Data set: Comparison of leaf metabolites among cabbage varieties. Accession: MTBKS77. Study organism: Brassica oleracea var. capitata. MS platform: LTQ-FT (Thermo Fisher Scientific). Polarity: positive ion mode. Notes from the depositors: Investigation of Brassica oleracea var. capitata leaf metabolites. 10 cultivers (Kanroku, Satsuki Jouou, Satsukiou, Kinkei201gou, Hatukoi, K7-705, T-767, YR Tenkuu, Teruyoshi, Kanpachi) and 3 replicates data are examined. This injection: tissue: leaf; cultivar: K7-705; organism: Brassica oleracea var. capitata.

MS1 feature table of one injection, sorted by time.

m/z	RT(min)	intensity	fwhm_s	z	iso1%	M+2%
324.207	6.79	1.4e4	23	-	-	-
810.437	6.79	9.6e3	6	-	-	-
1101.617	6.79	8.1e3	14	-	-	-
255.096	6.82	2.3e4	6	-	-	-
610.295	6.82	8.8e3	19	-	-	-
348.070	6.87	4.4e4	7	-	-	-
342.136	6.90	5.0e4	8	-	-	-
223.621	6.90	3.5e4	11	-	-	-
1102.620	6.90	1.7e4	15	-	-	-
1218.773	6.94	4.0e4	12	-	-	-
159.114	6.94	3.2e4	10	-	-	-
378.026	6.97	4.2e4	44	-	-	-
810.899	6.97	3.0e4	37	-	-	-
1495.699	6.97	2.1e4	95	-	-	-
610.273	7.00	1.9e4	79	-	-	-
321.961	7.00	1.5e4	12	-	-	-
360.149	7.04	4.6e4	12	-	-	-
1140.652	7.04	2.0e4	24	-	-	-
610.210	7.07	1.3e4	32	-	-	-
391.284	7.07	1.3e4	19	-	-	-
236.184	7.10	4.2e4	28	-	-	-
380.028	7.10	2.5e4	40	-	-	-
473.071	7.10	2.2e4	23	-	-	-
263.016	7.10	1.3e4	16	-	-	-
249.202	7.10	8.6e3	38	-	-	-
378.026	7.13	4.3e4	275	-	-	-
325.112	7.13	2.1e4	18	-	-	-
1147.755	7.13	1.3e4	16	-	-	-
1101.618	7.13	1.3e4	28	-	-	-
612.207	7.20	2.3e4	28	-	-	-
294.264	7.20	2.3e4	18	-	-	-
224.185	7.24	9.2e3	20	-	-	-
235.179	7.27	4.9e4	47	1	15	-
235.176	7.27	2.7e4	75	1	27	-
377.032	7.27	1.2e4	150	-	-	-
410.037	7.27	8.5e3	10	-	-	-
610.305	7.27	7.7e3	16	-	-	-
379.029	7.27	7.4e3	24	-	-	-
308.000	7.30	9.9e3	30	-	-	-
1123.677	7.33	1.9e4	34	1	55	-
1141.655	7.33	1.0e4	16	-	-	-
249.206	7.36	3.7e4	51	-	-	-
207.159	7.36	1.1e4	26	-	-	-
381.079	7.36	1.1e4	18	-	-	-
236.184	7.41	2.9e4	11	-	-	-
242.087	7.41	2.0e4	34	-	-	-
325.112	7.41	1.8e4	16	-	-	-
381.035	7.41	1.5e4	11	-	-	-
818.913	7.41	1.3e4	13	-	-	-
540.611	7.45	2.9e4	18	-	-	-
469.353	7.45	9.7e3	16	-	-	-
210.060	7.48	2.7e4	26	-	-	-
397.055	7.48	1.4e4	28	-	-	-
223.614	7.48	7.0e3	14	-	-	-
230.990	7.51	2.4e4	7	-	-	-
361.153	7.51	8.3e3	38	-	-	-
409.019	7.54	4.5e4	7	-	-	-
198.185	7.54	1.2e4	38	-	-	-
437.972	7.57	2.0e4	8	-	-	-
224.185	7.57	1.9e4	47	-	-	-
906.929	7.57	1.4e4	42	-	-	-
812.420	7.57	8.3e3	25	-	-	-
552.176	7.60	1.4e4	20	-	-	-
391.284	7.60	1.4e4	26	-	-	-
426.009	7.60	8.1e3	29	-	-	-
360.141	7.60	7.1e3	67	-	-	-
360.150	7.65	4.7e4	36	-	-	-
223.619	7.65	7.6e3	14	-	-	-
409.024	7.65	7.6e3	26	-	-	-
230.990	7.68	3.9e4	32	-	-	-
438.980	7.71	3.2e4	20	-	-	-
589.082	7.71	1.8e4	42	-	-	-
379.038	7.74	4.4e4	258	-	-	-
907.430	7.74	9.5e3	29	-	-	-
626.278	7.74	8.4e3	14	-	-	-
811.903	7.74	8.2e3	30	-	-	-
437.972	7.77	3.2e4	21	-	-	-
619.044	7.77	1.9e4	29	-	-	-
210.058	7.80	1.7e4	40	-	-	-
409.008	7.80	1.0e4	31	-	-	-
223.616	7.80	1.0e4	65	-	-	-
423.017	7.80	9.2e3	22	-	-	-
381.035	7.83	1.8e4	17	-	-	-
587.093	7.83	8.6e3	19	-	-	-
266.228	7.83	8.0e3	112	-	-	-
1101.734	7.83	7.5e3	20	-	-	-
402.087	7.87	3.4e4	34	-	-	-
236.184	7.87	3.3e4	44	-	-	-
391.284	7.87	1.4e4	22	-	-	-
308.000	7.87	1.3e4	14	-	-	-
198.185	7.90	1.2e4	12	-	-	-
294.263	7.90	1.1e4	22	-	-	-
438.980	7.93	1.8e4	23	-	-	-
267.236	7.93	1.2e4	14	-	-	-
610.305	7.93	6.9e3	35	-	-	-
360.150	7.99	2.7e4	29	-	-	-
541.281	7.99	8.5e3	31	-	-	-
437.972	8.03	2.0e4	16	-	-	-
906.428	8.03	1.9e4	43	-	-	-
657.265	8.03	8.7e3	40	-	-	-
234.061	8.03	7.9e3	18	-	-	-
308.000	8.11	1.1e4	31	-	-	-
382.029	8.14	1.5e4	74	-	-	-
294.263	8.14	9.9e3	12	-	-	-
210.062	8.14	7.9e3	19	-	-	-
207.159	8.17	1.1e4	16	-	-	-
159.113	8.17	9.2e3	14	-	-	-
310.113	8.17	7.1e3	48	-	-	-
381.035	8.20	1.8e4	16	-	-	-
391.284	8.23	1.3e4	11	-	-	-
379.967	8.23	1.0e4	16	-	-	-
159.113	8.26	1.3e4	15	-	-	-
282.279	8.29	6.9e3	28	-	-	-
351.013	8.34	1.5e4	17	-	-	-
294.263	8.34	9.3e3	22	-	-	-
324.207	8.38	1.4e4	29	-	-	-
379.967	8.44	1.1e4	21	-	-	-
469.353	8.47	1.5e4	19	-	-	-
812.418	8.47	7.6e3	42	-	-	-
378.039	8.51	3.1e4	188	-	-	-
224.185	8.51	1.5e4	11	-	-	-
267.236	8.51	8.0e3	53	-	-	-
1103.632	8.51	6.8e3	18	-	-	-
159.113	8.59	1.6e4	19	-	-	-
198.185	8.59	1.3e4	38	-	-	-
308.000	8.59	8.9e3	18	-	-	-
391.284	8.62	1.3e4	42	-	-	-
207.159	8.62	9.7e3	27	-	-	-
610.211	8.68	1.3e4	111	-	-	-
1104.703	8.68	8.8e3	13	-	-	-
198.185	8.72	9.6e3	9	-	-	-
1118.643	8.80	9.8e3	51	-	-	-
224.185	8.83	1.7e4	34	-	-	-
324.207	8.83	1.4e4	62	-	-	-
1118.655	8.83	7.4e3	21	-	-	-
612.208	8.87	2.4e4	105	-	-	-
210.061	8.87	2.1e4	23	-	-	-
381.035	8.87	1.9e4	11	-	-	-
198.185	8.90	1.5e4	25	-	-	-
469.353	8.93	2.6e4	53	-	-	-
381.035	8.96	1.5e4	13	-	-	-
207.159	9.04	7.8e3	26	-	-	-
470.356	9.08	1.0e4	35	-	-	-
308.000	9.11	1.0e4	35	-	-	-
391.284	9.14	1.1e4	18	-	-	-
171.076	9.14	1.1e4	22	-	-	-
819.415	9.14	7.0e3	22	-	-	-
210.061	9.18	1.6e4	15	-	-	-
381.035	9.21	1.7e4	22	-	-	-
195.087	9.29	9.6e3	18	-	-	-
249.206	9.33	2.5e4	59	-	-	-
391.284	9.33	1.0e4	13	-	-	-
610.273	9.36	1.5e4	64	-	-	-
224.185	9.36	1.4e4	65	-	-	-
380.037	9.36	9.0e3	71	-	-	-
382.029	9.39	1.3e4	29	-	-	-
541.280	9.39	9.3e3	42	-	-	-
198.185	9.42	1.2e4	18	-	-	-
470.356	9.47	1.4e4	28	-	-	-
309.997	9.47	9.5e3	92	-	-	-
1147.755	9.51	1.0e4	74	-	-	-
198.185	9.54	1.3e4	26	-	-	-
308.000	9.54	9.1e3	22	-	-	-
268.061	9.54	8.8e3	52	-	-	-
236.184	9.57	3.2e4	76	-	-	-
381.035	9.57	1.6e4	17	-	-	-
1124.679	9.57	1.2e4	59	-	-	-
811.905	9.57	9.7e3	37	-	-	-
812.419	9.57	7.9e3	59	-	-	-
1146.752	9.69	1.4e4	91	-	-	-
391.284	9.72	1.3e4	17	-	-	-
195.087	9.72	9.6e3	30	-	-	-
207.159	9.76	9.3e3	32	-	-	-
381.035	9.82	1.5e4	9	-	-	-
382.029	9.82	1.2e4	32	-	-	-
294.263	9.82	7.7e3	20	-	-	-
1120.727	9.86	2.4e4	166	-	-	-
818.412	9.86	1.6e4	32	-	-	-
610.274	9.91	1.2e4	15	-	-	-
811.401	9.94	1.5e4	83	-	-	-
469.353	9.97	3.2e4	43	1	44	-
381.035	10.01	1.4e4	12	-	-	-
1139.652	10.04	1.5e4	36	-	-	-
223.618	10.04	9.1e3	16	-	-	-
1123.677	10.07	1.6e4	90	-	-	-
540.946	10.10	2.7e4	158	-	-	-
607.264	10.10	1.0e4	21	-	-	-
402.086	10.15	4.2e4	7	-	-	-
541.281	10.15	1.1e4	46	-	-	-
234.061	10.18	2.2e4	18	-	-	-
249.206	10.18	2.1e4	17	-	-	-
438.980	10.21	5.1e4	10	-	-	-
210.060	10.21	3.1e4	16	-	-	-
210.058	10.21	2.9e4	16	-	-	-
601.046	10.21	2.8e4	13	-	-	-
210.062	10.21	2.6e4	13	-	-	-
230.990	10.21	1.7e4	15	-	-	-
631.007	10.21	1.6e4	10	-	-	-
619.056	10.21	1.5e4	13	-	-	-
198.185	10.21	1.1e4	18	-	-	-
